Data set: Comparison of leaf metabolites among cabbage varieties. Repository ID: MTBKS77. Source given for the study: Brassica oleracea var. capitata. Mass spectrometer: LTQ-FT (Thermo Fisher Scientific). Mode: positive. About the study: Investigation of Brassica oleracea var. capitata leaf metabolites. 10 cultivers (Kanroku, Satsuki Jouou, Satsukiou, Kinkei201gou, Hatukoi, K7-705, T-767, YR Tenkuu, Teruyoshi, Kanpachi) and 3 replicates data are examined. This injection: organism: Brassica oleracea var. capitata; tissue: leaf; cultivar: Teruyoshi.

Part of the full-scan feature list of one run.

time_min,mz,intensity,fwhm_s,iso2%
19.23,266.234,8.8e3,12,-
19.23,612.289,6.9e3,16,-
19.28,570.217,2.7e4,9,-
19.28,224.185,1.5e4,21,-
19.31,225.075,3.5e4,5,-
19.31,404.144,2.3e4,10,-
19.31,387.128,2.3e4,14,-
19.31,379.046,5.9e3,9,-
19.34,310.162,3.0e4,10,-
19.34,310.158,2.7e4,7,-
19.34,995.401,2.6e4,9,-
19.34,1003.476,2.2e4,9,-
19.34,249.206,1.4e4,23,-
19.37,404.151,3.2e4,12,-
19.39,1123.597,8.3e3,22,-
19.39,381.029,7.5e3,24,-
19.43,469.362,5.9e3,16,-
19.46,294.264,1.4e4,58,-
19.46,1139.651,1.3e4,95,-
19.54,249.206,1.5e4,16,-
19.54,308.000,1.1e4,27,-
19.54,607.264,6.8e3,15,-
19.54,611.262,4.8e3,47,-
19.58,376.042,3.9e4,223,-
19.58,224.185,1.5e4,16,-
19.58,1101.734,6.6e3,14,-
19.65,381.035,2.6e4,41,-
19.65,223.513,6.7e3,14,-
19.68,812.418,1.0e4,38,-
19.68,223.511,9.1e3,18,-
19.68,207.159,5.9e3,14,-
19.73,380.037,1.2e4,14,-
19.73,1102.622,8.1e3,95,-
19.77,359.753,1.3e4,14,-
19.77,1104.703,1.2e4,10,-
19.77,199.029,1.1e4,29,-
19.77,1140.654,1.1e4,20,-
19.77,469.339,8.3e3,68,-
19.80,811.401,2.7e4,33,-
19.80,249.206,1.7e4,14,-
19.80,198.185,1.2e4,27,-
19.80,195.087,1.2e4,16,-
19.84,322.092,1.2e4,9,-
19.84,143.118,6.9e3,12,-
19.84,1132.737,6.2e3,27,-
19.87,470.356,2.2e4,19,-
19.87,494.147,2.1e4,14,-
19.87,610.305,9.3e3,106,-
19.96,224.185,1.5e4,27,-
19.99,235.173,5.9e3,56,-
19.99,1123.598,5.5e3,14,-
19.99,626.279,4.2e3,14,-
20.03,540.593,6.4e3,16,-
20.06,531.109,2.6e4,12,-
20.06,381.035,2.4e4,11,-
20.06,612.207,2.0e4,212,-
20.06,391.284,9.8e3,58,-
20.06,195.087,8.3e3,19,-
20.06,612.290,6.7e3,20,-
20.10,249.206,1.8e4,14,-
20.10,551.853,1.6e4,91,-
20.13,324.207,1.1e4,59,-
20.13,267.236,6.1e3,37,-
20.13,378.017,5.5e3,16,-
20.19,539.623,1.7e4,34,-
20.19,359.752,1.3e4,19,-
20.19,834.408,1.0e4,25,-
20.22,339.104,1.2e4,9,-
20.22,609.234,7.3e3,82,-
20.29,607.265,6.9e3,19,-
20.32,381.035,2.6e4,24,-
20.32,195.087,1.1e4,13,-
20.32,142.097,9.8e3,23,-
20.32,1123.601,9.1e3,17,-
20.32,377.047,5.9e3,17,-
20.36,308.000,1.1e4,49,-
20.36,1102.739,4.7e3,22,-
20.41,308.104,2.0e4,9,-
20.41,249.206,1.4e4,11,-
20.44,199.029,1.3e4,18,-
20.44,612.288,7.3e3,35,-
20.47,560.269,3.6e4,10,-
20.47,1140.652,1.3e4,36,-
20.50,541.280,1.5e4,43,-
20.50,493.116,1.1e4,21,-
20.54,513.131,2.6e4,7,-
20.54,224.185,1.5e4,9,-
20.57,359.746,1.3e4,34,-
20.57,391.284,9.6e3,83,-
20.62,267.236,8.7e3,46,-
20.66,382.029,2.1e4,97,-
20.69,564.358,2.4e4,6,-
20.69,195.087,1.0e4,17,-
20.76,418.018,3.6e4,9,-
20.76,418.011,3.0e4,9,-
20.76,610.273,1.7e4,62,-
20.79,822.318,1.6e4,11,-
20.79,309.997,1.3e4,89,-
20.84,381.035,2.4e4,35,-
20.84,224.185,1.5e4,22,-
20.84,143.118,1.1e4,30,-
20.87,249.206,1.9e4,33,-
20.87,198.185,1.2e4,34,-
20.87,236.185,9.0e3,24,-
20.90,469.347,7.9e3,76,-
20.94,493.117,1.5e4,14,-
20.94,540.593,8.4e3,19,-
20.96,641.270,1.9e4,24,-
20.96,541.280,1.4e4,18,-
20.96,810.953,8.2e3,32,-
20.99,495.114,1.8e4,25,-
20.99,224.185,1.6e4,12,-
20.99,294.263,9.6e3,59,-
21.02,142.097,1.2e4,17,-
21.02,309.997,9.2e3,10,-
21.02,377.046,8.1e3,16,-
21.02,811.440,7.2e3,93,-
21.07,202.089,9.2e3,13,-
21.07,609.234,8.5e3,90,-
21.10,1110.365,2.7e4,10,-
21.13,195.087,1.0e4,22,-
21.13,324.207,6.7e3,22,-
21.16,1139.651,1.5e4,132,-
21.23,541.280,1.8e4,39,-
21.23,469.339,7.7e3,36,-
21.28,539.618,1.4e4,21,-
21.28,810.452,1.0e4,36,-
21.28,1118.764,7.7e3,24,-
21.32,540.946,4.2e4,182,-
21.32,551.351,2.6e4,17,-
21.32,376.021,5.5e3,22,-
21.35,503.190,2.5e4,8,-
21.35,834.908,1.2e4,38,-
21.35,1102.622,9.4e3,52,-
21.39,610.273,1.8e4,53,-
21.39,359.749,1.3e4,13,-
21.39,195.087,1.1e4,50,-
21.42,381.035,2.9e4,24,-
21.42,1146.752,2.5e4,138,-
21.42,224.182,4.7e3,13,-
21.46,470.356,2.4e4,169,-
21.46,382.029,1.7e4,37,-
21.46,308.000,1.3e4,71,-
21.57,381.035,2.4e4,9,-
21.60,811.902,1.4e4,26,-
21.60,611.263,8.7e3,19,-
21.60,1124.600,5.0e3,19,-
21.63,348.158,2.3e4,7,-
21.63,224.185,2.0e4,21,-
21.66,143.117,1.2e4,13,-
21.66,812.419,1.2e4,11,-
21.66,1140.653,7.9e3,26,-
21.66,610.305,7.7e3,102,-
21.66,379.043,7.3e3,9,-
21.66,810.955,6.8e3,19,-
21.66,348.171,6.2e3,7,-
21.69,1121.732,1.3e4,19,-
21.74,199.029,1.1e4,41,-
21.78,143.118,8.2e3,15,-
21.78,1120.652,6.2e3,17,-
21.81,1118.764,1.2e4,83,-
21.88,382.029,2.4e4,51,-
21.88,378.049,4.9e3,13,-
21.92,308.000,1.6e4,11,-
21.92,142.097,7.0e3,17,-
21.97,381.035,2.4e4,21,-
21.97,198.185,1.3e4,50,-
22.03,1147.756,1.9e4,97,-
22.03,834.406,8.8e3,15,-
22.07,223.505,7.4e3,56,-
22.07,469.346,5.7e3,20,-
22.10,1101.763,6.8e3,22,-
22.14,376.042,3.9e4,108,-
22.14,607.264,1.4e4,23,-
22.14,143.118,8.3e3,25,-
22.23,239.211,1.0e4,27,-
22.26,249.206,1.7e4,84,-
22.29,811.400,2.8e4,69,-
22.29,224.185,1.5e4,27,-
22.29,142.097,1.1e4,27,-
22.29,324.206,6.2e3,22,-
22.29,382.019,5.7e3,8,-
22.33,378.017,5.1e3,27,-
22.36,381.035,2.5e4,15,-
22.36,391.284,7.7e3,13,-
22.41,610.273,1.7e4,39,-
22.45,199.029,1.0e4,36,-
22.48,811.439,7.0e3,76,-
22.48,810.346,5.5e3,45,-
22.52,142.097,1.1e4,17,-
22.52,1119.767,6.2e3,25,-
22.52,381.025,5.7e3,13,-
22.55,309.997,1.3e4,31,-
22.55,376.020,5.8e3,15,-
22.59,726.359,2.0e4,91,-
22.59,198.185,1.2e4,26,-
22.64,224.185,1.8e4,18,-
22.67,310.065,2.3e4,8,-
22.67,294.263,1.1e4,15,-
22.67,811.877,9.2e3,35,-
